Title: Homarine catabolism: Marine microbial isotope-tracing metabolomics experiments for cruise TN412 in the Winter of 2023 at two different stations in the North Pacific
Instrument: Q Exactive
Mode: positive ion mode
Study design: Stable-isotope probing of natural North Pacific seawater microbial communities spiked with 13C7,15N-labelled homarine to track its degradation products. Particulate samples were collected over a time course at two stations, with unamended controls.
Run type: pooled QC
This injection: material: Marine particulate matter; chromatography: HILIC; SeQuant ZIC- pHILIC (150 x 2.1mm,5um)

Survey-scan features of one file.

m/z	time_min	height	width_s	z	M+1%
154.098	6.60	4.0e4	7	-	-
252.025	6.60	4.0e4	46	-	-
99.067	6.60	3.5e4	6	-	-
110.061	6.60	3.2e4	24	-	-
109.102	6.62	3.1e4	35	-	-
103.055	6.63	6.8e4	22	-	-
248.170	6.63	6.6e4	65	-	-
199.169	6.63	4.7e4	20	-	-
114.128	6.65	3.9e4	6	-	-
138.066	6.65	3.9e4	26	-	-
105.044	6.65	3.3e4	8	-	-
275.075	6.66	5.2e4	27	-	-
122.097	6.66	3.6e4	43	-	-
171.138	6.66	3.5e4	35	-	-
121.078	6.68	3.1e4	14	-	-
174.137	6.69	1.5e5	19	-	-
128.131	6.71	9.4e4	15	-	-
105.045	6.71	3.8e4	12	-	-
158.154	6.71	3.7e4	30	-	-
335.158	6.73	4.1e4	17	-	-
632.848	6.76	3.8e4	42	-	-
330.264	6.77	3.6e4	25	-	-
108.081	6.77	3.3e4	53	-	-
218.139	6.79	8.4e4	20	-	-
106.066	6.79	4.0e4	10	-	-
199.181	6.80	3.3e4	75	-	-
338.056	6.83	5.0e4	39	-	-
112.051	6.85	9.0e4	11	-	-
225.207	6.88	1.4e5	83	-	-
313.176	6.88	8.2e4	168	-	-
112.421	6.88	4.5e4	9	-	-
228.123	6.88	3.4e4	44	-	-
130.159	6.89	2.3e5	35	-	-
112.062	6.89	1.4e5	12	-	-
324.077	6.89	8.4e4	37	-	-
96.045	6.89	6.4e4	15	-	-
69.045	6.89	4.2e4	26	-	-
123.056	6.89	4.1e4	31	-	-
120.056	6.89	3.4e4	10	-	-
259.148	6.89	3.2e4	57	-	-
102.067	6.91	1.0e5	5	-	-
112.051	6.91	8.2e4	6	-	-
100.051	6.91	4.6e4	20	-	-
139.098	6.91	4.4e4	17	-	-
85.051	6.91	4.1e4	11	-	-
153.077	6.91	3.6e4	25	-	-
85.040	6.91	3.3e4	10	-	-
205.155	6.91	3.1e4	13	-	-
113.110	6.92	1.6e5	39	-	-
186.113	6.92	6.8e4	18	-	-
117.102	6.92	4.0e4	85	-	-
111.067	6.92	3.9e4	67	-	-
152.082	6.92	3.7e4	39	-	-
198.185	6.94	4.8e4	32	-	-
140.959	6.94	3.7e4	22	-	-
84.081	6.96	3.4e4	37	-	-
126.103	6.97	3.5e4	10	-	-
72.045	6.97	3.5e4	12	-	-
97.040	7.00	4.7e4	14	-	-
165.076	7.00	3.8e4	20	-	-
121.105	7.00	3.8e4	11	-	-
399.109	7.00	3.2e4	33	-	-
257.267	7.02	3.9e4	56	-	-
112.051	7.03	7.4e4	5	-	-
210.059	7.03	4.9e4	25	-	-
105.045	7.03	3.4e4	16	-	-
107.071	7.06	4.6e4	64	-	-
95.044	7.06	3.8e4	25	-	-
173.129	7.08	3.2e5	20	-	-
96.089	7.08	2.9e5	10	-	-
144.982	7.08	2.9e5	173	-	-
102.092	7.08	2.6e5	104	-	-
127.074	7.08	7.8e4	6	-	-
188.092	7.08	5.9e4	11	-	-
155.082	7.08	5.9e4	18	-	-
112.087	7.09	2.2e5	13	3	17
101.071	7.09	1.9e5	4	-	-
142.086	7.09	8.8e4	64	-	-
137.082	7.09	5.9e4	20	-	-
123.067	7.09	4.0e4	18	-	-
100.051	7.09	3.9e4	6	-	-
96.958	7.09	3.1e4	25	-	-
60.065	7.11	6.8e4	50	-	-
130.086	7.12	3.6e4	27	-	-
552.811	7.12	3.1e4	65	-	-
172.097	7.14	4.3e4	50	-	-
96.089	7.15	2.7e5	14	-	-
138.049	7.15	1.5e5	6	-	-
330.060	7.15	5.0e4	18	-	-
174.132	7.15	3.1e4	17	-	-
232.119	7.17	1.4e5	24	-	-
228.232	7.17	4.6e4	30	-	-
89.108	7.17	4.5e4	57	-	-
182.103	7.19	7.4e4	18	-	-
124.041	7.19	6.0e4	25	-	-
297.049	7.19	5.0e4	75	-	-
217.089	7.19	3.6e4	64	-	-
99.056	7.20	1.9e5	151	-	-
150.078	7.20	1.7e5	13	-	-
226.180	7.20	4.3e4	10	-	-
95.044	7.20	3.9e4	6	-	-
230.140	7.20	3.7e4	17	-	-
340.348	7.20	3.5e4	53	-	-
141.001	7.22	2.4e5	157	-	-
146.980	7.22	1.3e5	163	-	-
95.050	7.22	6.6e4	60	-	-
112.421	7.22	3.4e4	6	-	-
128.071	7.22	3.2e4	49	-	-
160.025	7.23	3.9e4	10	-	-
162.076	7.23	3.7e4	11	-	-
204.079	7.23	3.5e4	13	-	-
138.043	7.25	1.6e5	16	-	-
139.050	7.25	4.0e4	56	-	-
716.830	7.25	3.8e4	68	-	-
175.002	7.25	3.4e4	12	-	-
219.048	7.26	3.5e4	26	-	-
138.049	7.28	1.9e5	13	-	-
109.102	7.28	3.4e4	40	-	-
570.847	7.31	4.4e4	18	-	-
202.922	7.31	3.7e4	16	-	-
228.098	7.32	1.9e5	15	-	-
187.058	7.32	5.7e4	27	-	-
241.004	7.32	5.2e4	53	-	-
216.095	7.32	5.0e4	34	-	-
98.985	7.32	3.9e4	47	-	-
154.086	7.32	3.6e4	50	-	-
198.124	7.32	3.2e4	9	-	-
117.066	7.34	1.0e5	6	-	-
102.067	7.34	1.0e5	6	-	-
109.076	7.34	4.3e4	44	-	-
100.051	7.34	4.1e4	6	-	-
212.139	7.35	9.5e4	20	-	-
233.112	7.37	4.8e4	28	-	-
113.048	7.37	4.3e4	15	-	-
310.311	7.37	3.6e4	13	-	-
196.108	7.39	1.0e5	18	-	-
250.080	7.39	8.7e4	15	-	-
392.288	7.39	3.5e4	32	-	-
424.865	7.40	4.6e4	12	-	-
114.067	7.45	7.6e4	7	-	-
91.051	7.45	5.5e4	22	-	-
168.150	7.45	4.3e4	22	-	-
365.207	7.45	3.8e4	57	-	-
94.046	7.46	1.8e5	101	-	-
133.099	7.46	6.0e4	16	-	-
95.044	7.48	4.0e4	21	-	-
207.171	7.49	8.1e4	10	-	-
286.148	7.49	4.6e4	22	-	-
148.097	7.49	3.9e4	18	-	-
77.073	7.54	1.3e5	14	-	-
64.017	7.54	1.2e5	11	-	-
401.125	7.55	2.5e5	11	-	-
384.109	7.55	1.6e5	14	-	-
112.087	7.55	1.0e5	4	3	26
326.056	7.55	9.9e4	17	-	-
285.145	7.57	3.0e5	22	-	-
437.161	7.57	7.9e4	14	-	-
213.124	7.57	3.7e4	36	-	-
206.046	7.58	5.3e4	16	-	-
236.113	7.58	4.3e4	13	-	-
340.349	7.58	4.0e4	15	-	-
86.097	7.60	2.7e5	19	-	-
91.042	7.60	3.7e4	23	-	-
113.110	7.62	1.4e5	6	-	-
191.139	7.62	6.1e4	15	-	-
111.040	7.62	3.7e4	27	-	-
105.045	7.62	3.4e4	6	-	-
152.047	7.63	5.2e4	33	-	-
104.107	7.63	3.1e4	11	-	-
354.051	7.65	1.3e5	171	-	-
134.033	7.66	3.2e5	9	-	-
96.089	7.66	2.6e5	60	-	-
113.048	7.66	1.3e5	9	-	-
391.284	7.66	1.2e5	313	-	-
312.041	7.66	1.1e5	229	-	-
243.055	7.66	4.6e4	41	-	-
382.083	7.66	4.2e4	18	-	-
508.847	7.66	3.2e4	12	-	-
158.081	7.68	5.0e4	84	-	-
570.847	7.68	3.3e4	24	-	-
82.538	7.69	4.8e4	31	-	-
166.046	7.69	4.3e4	35	-	-
160.097	7.71	2.1e5	16	-	-
163.076	7.71	3.5e4	82	-	-
217.069	7.71	3.1e4	20	-	-
164.136	7.72	3.1e4	57	-	-
154.072	7.74	3.4e4	19	-	-
106.087	7.75	2.2e5	21	-	-
97.992	7.75	1.7e5	44	-	-
284.099	7.75	3.2e4	15	-	-
84.081	7.75	3.1e4	16	-	-
112.087	7.77	1.6e5	13	-	-
97.040	7.77	3.3e4	27	-	-
174.113	7.78	6.0e4	17	-	-
96.958	7.78	4.0e4	20	-	-
195.088	7.80	4.2e4	21	-	-
125.090	7.80	3.8e4	17	-	-
338.056	7.80	3.4e4	23	-	-
367.094	7.81	2.9e5	61	-	-
309.041	7.81	2.2e5	70	-	-
173.129	7.81	1.8e5	23	1	10
130.086	7.81	1.2e5	18	-	-
191.111	7.81	4.4e4	36	-	-
144.069	7.81	3.4e4	10	-	-
168.069	7.81	3.2e4	6	-	-
179.093	7.83	6.1e4	5	-	-
136.087	7.83	6.1e4	14	-	-
176.093	7.83	4.4e4	9	-	-
163.098	7.83	3.9e4	10	-	-
141.077	7.83	3.8e4	6	-	-
155.093	7.83	3.6e4	9	-	-
165.077	7.83	3.5e4	7	-	-
162.929	7.83	3.4e4	62	-	-
129.066	7.85	3.4e4	19	-	-
192.123	7.86	6.7e4	20	-	-
95.044	7.86	4.2e4	9	-	-
310.311	7.86	3.5e4	17	-	-
150.027	7.86	3.4e4	86	-	-
152.082	7.88	3.5e4	21	-	-
170.093	7.88	3.4e4	10	-	-
189.123	7.89	1.7e5	17	-	-
130.050	7.91	7.5e4	16	-	-
250.051	7.92	6.0e4	5	-	-
137.027	7.92	5.3e4	12	-	-
202.922	7.92	4.8e4	13	-	-
112.421	7.92	3.4e4	6	-	-
88.051	7.94	5.1e4	5	-	-
290.269	7.95	6.3e4	11	-	-
105.045	7.97	7.2e4	13	-	-
446.847	7.97	6.9e4	49	-	-
486.865	7.97	4.4e4	19	-	-
118.420	7.98	1.1e5	7	-	-
100.040	7.98	5.5e4	14	-	-
64.017	8.00	2.1e5	16	-	-
75.056	8.00	1.9e5	102	-	-
125.108	8.00	9.3e4	24	-	-
88.113	8.00	6.5e4	60	-	-
118.181	8.03	1.3e5	14	-	-
123.103	8.03	1.1e5	12	-	-
358.880	8.03	7.6e4	13	-	-
215.088	8.04	7.6e4	14	-	-
140.068	8.06	3.1e5	14	-	-
117.754	8.06	3.1e5	10	-	-
118.420	8.06	2.9e5	5	-	-
199.058	8.06	8.6e4	8	-	-
161.092	8.06	7.4e4	24	-	-
102.055	8.06	6.6e4	16	-	-
235.165	8.07	2.9e5	9	-	-
93.041	8.07	5.8e4	15	-	-
118.420	8.09	2.7e5	5	-	-
113.110	8.09	1.6e5	33	-	-
173.042	8.09	1.1e5	16	-	-
118.054	8.09	6.9e4	6	-	-
117.967	8.09	6.7e4	14	-	-
198.185	8.09	5.3e4	15	-	-
121.090	8.10	1.2e5	7	-	-
73.066	8.10	8.8e4	26	-	-
213.094	8.10	7.8e4	20	-	-
122.094	8.10	7.3e4	15	-	-
67.055	8.12	8.9e4	16	-	-
183.077	8.13	1.2e5	18	-	-
235.081	8.13	1.2e5	47	-	-
155.054	8.15	1.9e5	10	-	-
193.095	8.15	6.1e4	42	-	-
242.150	8.16	1.5e5	17	-	-
124.041	8.16	1.2e5	35	-	-
250.051	8.16	8.1e4	10	-	-
324.077	8.18	4.8e4	35	-	-
203.139	8.18	3.8e4	10	-	-
234.185	8.18	3.5e4	9	-	-
236.073	8.19	8.9e4	158	-	-
268.104	8.19	8.3e4	14	-	-
290.086	8.19	7.7e4	16	-	-
382.899	8.19	7.7e4	23	-	-
91.030	8.19	6.9e4	14	-	-
161.096	8.19	6.7e4	41	-	-
180.952	8.19	6.1e4	9	-	-
279.159	8.19	4.5e4	83	-	-
445.165	8.19	4.4e4	24	-	-
133.032	8.21	1.3e5	14	-	-
130.050	8.22	2.7e5	32	-	-
113.109	8.22	1.4e5	5	-	-
95.050	8.22	7.4e4	53	-	-
192.952	8.22	6.9e4	22	-	-
150.066	8.22	3.3e4	41	-	-
152.057	8.24	2.4e5	11	-	-
186.039	8.24	1.8e5	17	-	-
316.927	8.24	9.7e4	24	-	-
166.108	8.25	3.4e4	16	-	-
164.057	8.27	2.2e5	17	-	-
112.051	8.27	1.0e5	18	-	-
198.088	8.27	7.8e4	15	-	-
276.934	8.27	7.8e4	20	-	-
297.049	8.27	5.7e4	22	-	-
162.077	8.27	4.1e4	18	-	-
241.059	8.29	5.6e4	27	-	-
168.077	8.29	4.3e4	18	-	-
104.053	8.29	3.9e4	11	-	-
268.893	8.29	3.2e4	7	-	-
193.021	8.30	4.2e4	8	-	-
98.985	8.30	3.5e4	30	-	-
174.113	8.32	3.8e4	11	-	-
71.061	8.32	3.3e4	11	-	-
140.082	8.35	3.0e5	35	-	-
137.082	8.35	2.9e5	31	-	-
123.067	8.35	2.6e5	32	-	-
95.061	8.35	2.4e5	90	-	-
136.087	8.35	2.4e5	19	-	-
179.093	8.35	2.0e5	20	-	-
151.098	8.35	1.7e5	24	-	-
149.082	8.35	1.5e5	35	-	-
154.098	8.35	1.3e5	36	-	-
202.109	8.35	1.2e5	9	-	-
152.082	8.35	1.2e5	25	-	-
161.082	8.35	1.1e5	30	-	-
164.093	8.35	1.1e5	18	-	-
165.077	8.35	1.0e5	23	-	-
193.109	8.35	9.5e4	22	-	-
206.104	8.35	9.4e4	11	-	-
167.093	8.35	9.3e4	14	-	-
217.120	8.35	9.3e4	9	-	-
155.093	8.35	9.1e4	17	-	-
134.071	8.35	8.3e4	9	-	-
156.077	8.35	8.3e4	22	-	-
219.099	8.35	7.5e4	9	-	-
139.098	8.35	7.2e4	11	-	-
218.104	8.35	6.6e4	17	-	-
164.082	8.35	6.2e4	16	-	-
188.093	8.35	6.0e4	13	-	-
177.077	8.35	5.8e4	7	-	-
209.103	8.35	5.7e4	12	-	-
150.103	8.35	5.7e4	30	-	-
222.134	8.35	5.6e4	18	-	-
205.109	8.35	5.4e4	21	-	-
182.093	8.35	5.0e4	11	-	-
197.104	8.35	4.9e4	15	-	-
187.098	8.35	4.6e4	18	-	-
229.120	8.35	4.4e4	7	-	-
180.088	8.35	4.2e4	13	-	-
124.051	8.35	4.1e4	36	-	-
203.104	8.35	4.1e4	9	-	-
221.103	8.35	3.9e4	7	-	-
247.130	8.35	3.8e4	10	-	-
150.078	8.35	3.8e4	17	-	-
85.040	8.35	3.5e4	13	-	-
138.078	8.35	3.5e4	14	-	-
183.124	8.35	3.4e4	7	-	-
171.088	8.35	3.1e4	24	-	-
194.104	8.36	8.7e4	21	-	-
114.067	8.36	6.7e4	30	-	-
123.021	8.36	6.5e4	10	-	-
168.113	8.36	3.8e4	38	-	-
99.067	8.38	9.6e4	37	-	-
113.000	8.38	8.7e4	9	-	-
163.013	8.38	4.0e4	11	-	-
172.097	8.38	3.7e4	16	-	-
343.296	8.38	3.4e4	40	-	-
248.170	8.39	4.1e4	88	-	-
246.135	8.39	3.4e4	11	-	-
76.076	8.41	2.0e5	22	-	-
175.098	8.41	1.5e5	15	-	-
208.119	8.41	6.5e4	34	-	-
138.043	8.41	5.3e4	14	-	-
178.098	8.41	4.9e4	25	-	-
98.061	8.41	3.8e4	41	-	-
307.044	8.41	3.7e4	19	-	-
318.951	8.41	3.6e4	6	-	-
335.158	8.41	3.6e4	13	-	-
131.082	8.41	3.6e4	26	-	-
130.098	8.41	3.4e4	14	-	-
107.061	8.41	3.3e4	23	-	-
142.098	8.41	3.3e4	14	-	-
96.089	8.42	2.6e5	161	-	-
269.088	8.42	1.9e5	14	-	-
96.081	8.42	7.1e4	41	-	-
126.103	8.42	4.9e4	21	-	-
210.963	8.42	3.9e4	21	-	-
125.090	8.42	3.7e4	24	-	-
218.139	8.42	3.3e4	15	-	-
332.097	8.42	3.1e4	12	-	-
392.288	8.45	3.8e4	53	-	-
160.097	8.47	2.9e5	15	1	9
152.071	8.47	8.8e4	13	-	-
115.123	8.47	5.7e4	54	-	-
160.108	8.47	3.9e4	12	-	-
146.081	8.48	5.3e4	22	-	-
383.400	8.48	5.1e4	60	-	-
188.071	8.52	1.6e5	15	-	-
205.097	8.52	1.4e5	13	-	-
241.155	8.52	1.2e5	116	-	-
137.071	8.52	3.2e4	27	-	-
112.175	8.53	3.9e4	25	-	-
148.039	8.53	3.9e4	19	-	-
126.092	8.53	3.4e4	35	-	-
112.421	8.55	3.3e4	24	-	-
119.083	8.56	4.5e4	6	-	-
86.061	8.59	3.0e5	137	-	-
139.058	8.59	2.7e5	15	1	8
60.065	8.59	9.0e4	71	-	-
152.093	8.59	3.3e4	27	-	-
